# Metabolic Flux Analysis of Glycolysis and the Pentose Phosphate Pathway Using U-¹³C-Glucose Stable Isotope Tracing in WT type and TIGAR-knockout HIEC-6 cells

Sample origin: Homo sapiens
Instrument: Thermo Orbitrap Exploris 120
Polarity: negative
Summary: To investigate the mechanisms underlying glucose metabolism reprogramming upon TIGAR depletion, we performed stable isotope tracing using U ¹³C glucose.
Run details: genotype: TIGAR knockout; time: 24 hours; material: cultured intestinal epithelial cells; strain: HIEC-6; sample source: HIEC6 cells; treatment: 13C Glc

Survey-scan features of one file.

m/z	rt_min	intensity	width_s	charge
120.0316	5.34	2.6e5	20	-
253.9875	5.34	2.4e5	4	-
203.0666	5.34	2.3e5	2	-
173.0092	5.35	9.1e5	2	-
115.0037	5.35	4.2e5	3	-
307.1147	5.35	2.8e5	2	-
310.0715	5.35	9.3e5	2	1
125.9653	5.35	4.3e5	2	-
218.9422	5.35	4.0e5	8	-
301.0653	5.35	3.0e5	2	-
303.0722	5.35	2.4e5	2	-
231.9555	5.35	2.4e5	2	-
117.9287	5.36	1.0e6	4	-
135.0403	5.36	6.7e5	3	-
143.9759	5.36	3.5e5	2	-
136.0437	5.36	2.9e5	2	-
137.8919	5.36	2.3e5	5	-
192.9114	5.37	1.0e6	3	-
248.9689	5.37	9.8e5	4	-
426.1617	5.37	3.7e5	3	1
102.0561	5.37	7.7e5	2	-
325.0246	5.37	2.8e5	2	-
135.8948	5.37	6.3e5	5	-
247.9711	5.37	5.6e5	4	-
316.8901	5.37	5.5e5	4	1
304.9791	5.37	5.4e5	12	-
238.9128	5.37	3.8e5	4	-
136.8917	5.38	1.8e6	7	-
225.0993	5.38	4.1e5	3	1
118.9269	5.38	4.1e5	11	-
233.0690	5.39	2.5e5	2	1
176.8953	5.39	9.0e5	4	-
196.9027	5.39	4.5e5	12	-
263.0796	5.39	2.5e5	2	1
117.9287	5.40	1.6e6	12	1
236.9528	5.40	9.6e5	12	-
114.9341	5.40	7.5e5	4	-
191.9839	5.40	6.6e5	3	-
272.8832	5.40	1.3e6	16	-
192.9114	5.41	1.2e6	3	-
176.8953	5.41	8.7e5	4	-
99.9257	5.41	3.6e5	2	-
345.1415	5.43	2.8e5	2	1
191.9839	5.44	6.6e5	2	-
196.9100	5.44	3.3e5	12	-
135.8948	5.45	6.4e5	3	-
168.9893	5.45	4.2e5	3	-
317.9768	5.45	2.2e5	10	-
270.0030	5.46	2.7e5	20	1
99.9259	5.46	3.0e5	2	-
188.0565	5.47	2.9e5	2	1
190.0632	5.47	2.4e5	2	1
128.0353	5.47	2.5e5	4	-
158.9391	5.48	1.6e6	6	-
192.9114	5.48	1.0e6	4	-
114.9341	5.48	6.8e5	2	-
481.9828	5.48	2.6e5	8	-
201.0255	5.48	8.8e5	12	-
191.9839	5.48	7.1e5	2	-
323.1460	5.48	3.9e5	10	-
73.0295	5.49	2.1e5	42	-
99.9257	5.49	3.8e5	3	-
178.0541	5.49	2.5e5	1	-
176.0475	5.50	1.2e6	1	-
192.9114	5.50	1.0e6	5	-
177.0509	5.50	2.9e5	2	-
174.0408	5.51	1.1e6	2	1
179.0577	5.51	2.4e5	2	-
211.9292	5.51	2.2e5	9	-
273.9661	5.51	2.2e5	2	-
275.9728	5.51	2.1e5	2	1
141.0170	5.51	2.1e6	4	-
136.8917	5.51	1.7e6	5	-
236.9713	5.51	1.5e6	19	-
99.0087	5.52	4.6e5	1	-
121.0328	5.53	4.2e5	2	-
99.0088	5.53	8.0e5	2	1
198.9340	5.53	3.0e5	2	-
174.0165	5.53	2.7e5	2	-
216.9446	5.54	1.9e6	2	1
120.0294	5.54	5.4e5	2	-
76.0396	5.54	2.7e5	2	-
114.9341	5.54	6.2e5	4	-
191.9838	5.54	6.0e5	2	-
235.9789	5.54	2.3e5	19	-
78.9590	5.55	4.7e5	3	-
199.8510	5.55	5.6e5	1	-
136.8917	5.55	1.9e6	1	-
480.1835	5.55	6.8e5	3	1
137.8919	5.55	2.4e5	14	-
172.0008	5.56	5.5e5	1	-
273.9417	5.56	4.3e5	2	-
636.0830	5.56	1.1e6	2	1
628.0562	5.56	9.6e5	2	1
634.0764	5.56	7.7e5	2	1
712.0192	5.56	5.1e5	1	1
111.0200	5.56	4.7e5	2	1
641.1009	5.56	4.3e5	2	1
633.0730	5.56	4.1e5	2	-
306.5469	5.56	3.6e5	2	2
639.0930	5.56	3.3e5	2	1
719.0429	5.56	3.2e5	1	1
610.0876	5.56	3.1e5	2	-
711.0164	5.56	2.4e5	1	-
305.5436	5.56	2.1e5	2	2
717.0359	5.56	2.1e5	1	1
193.9033	5.57	2.1e6	2	-
214.8593	5.57	1.7e6	3	-
269.9316	5.57	1.4e6	2	1
222.9016	5.57	8.3e5	2	-
199.8510	5.57	8.2e5	2	-
197.9027	5.57	7.6e5	2	-
345.0088	5.57	7.4e5	2	-
197.8950	5.57	7.3e5	2	1
191.9838	5.57	7.2e5	1	-
364.9677	5.57	6.5e5	2	1
714.0264	5.57	6.5e5	1	1
270.9228	5.57	6.1e5	2	-
705.9996	5.57	6.1e5	1	1
253.9155	5.57	5.8e5	2	-
235.9050	5.57	5.5e5	2	-
268.9161	5.57	5.1e5	2	-
181.9001	5.57	4.7e5	2	-
114.9493	5.57	4.1e5	4	-
132.9002	5.57	4.0e5	14	-
289.9366	5.57	4.0e5	2	-
201.0710	5.57	3.8e5	2	-
265.0426	5.57	3.5e5	2	-
194.9005	5.57	3.5e5	2	1
302.5335	5.57	3.4e5	2	-
164.9050	5.57	3.0e5	2	-
218.8580	5.57	2.3e5	3	-
178.9054	5.57	2.3e5	2	-
136.8917	5.57	2.0e6	1	-
172.0008	5.57	1.4e6	1	-
78.9590	5.57	1.3e6	2	-
178.8842	5.57	1.2e6	1	-
218.8519	5.57	8.4e5	3	1
203.0866	5.57	7.2e5	2	-
316.7791	5.57	4.1e5	2	1
101.0244	5.57	2.5e5	2	-
200.9496	5.57	2.4e5	2	-
671.0190	5.57	2.2e5	2	1
670.0212	5.57	2.1e5	2	-
135.8948	5.58	7.7e5	7	1
100.9336	5.58	2.4e5	3	-
141.0169	5.59	1.7e6	2	-
99.9257	5.59	3.7e5	7	-
136.8917	5.60	2.0e6	6	-
236.9528	5.60	7.7e5	5	-
196.9100	5.60	3.2e5	5	-
191.9838	5.60	6.1e5	2	1
192.9114	5.60	1.1e6	1	-
176.8953	5.61	8.2e5	5	-
238.9688	5.61	2.5e5	20	-
141.0169	5.61	2.0e6	2	-
135.8948	5.61	6.4e5	2	-
114.9341	5.61	6.4e5	2	-
118.9269	5.61	4.2e5	7	-
190.9860	5.61	2.8e5	19	-
192.9113	5.63	1.2e6	1	-
218.9583	5.63	2.5e5	18	-
191.9839	5.64	7.0e5	4	-
135.8948	5.65	6.4e5	2	-
114.9341	5.65	6.2e5	2	-
147.0299	5.65	2.7e5	3	-
317.9768	5.65	2.2e5	4	-
211.9292	5.65	2.0e5	4	-
192.9114	5.65	1.0e6	2	-
177.9031	5.65	3.2e5	5	-
273.8831	5.66	4.9e5	5	-
180.8421	5.66	2.3e5	3	-
214.8593	5.66	1.8e6	1	-
336.0694	5.66	1.5e6	2	1
274.8722	5.66	1.3e6	1	-
271.9262	5.66	1.2e6	1	-
218.8519	5.66	8.6e5	1	-
199.8510	5.66	7.8e5	1	-
213.9082	5.66	6.3e5	1	-
276.8205	5.66	4.4e5	1	-
99.9258	5.66	2.9e5	1	-
215.8595	5.66	2.1e5	1	-
198.9178	5.67	1.0e6	1	-
469.7998	5.67	8.1e5	8	-
176.8898	5.67	7.4e5	1	-
336.8875	5.67	6.6e5	1	-
354.8385	5.67	4.5e5	1	-
567.7768	5.67	7.0e5	1	1
202.9690	5.67	5.5e5	3	-
172.0008	5.67	2.3e5	6	-
446.8200	5.68	1.8e6	6	-
349.8409	5.68	1.2e6	6	-
267.9621	5.68	5.4e5	7	-
330.8326	5.68	3.0e5	4	-
398.8861	5.68	1.2e6	5	-
196.9507	5.68	7.3e5	3	-
180.8827	5.68	6.6e5	7	-
350.8385	5.68	4.1e5	7	-
196.8870	5.68	3.7e5	2	-
97.9738	5.68	3.4e5	3	-
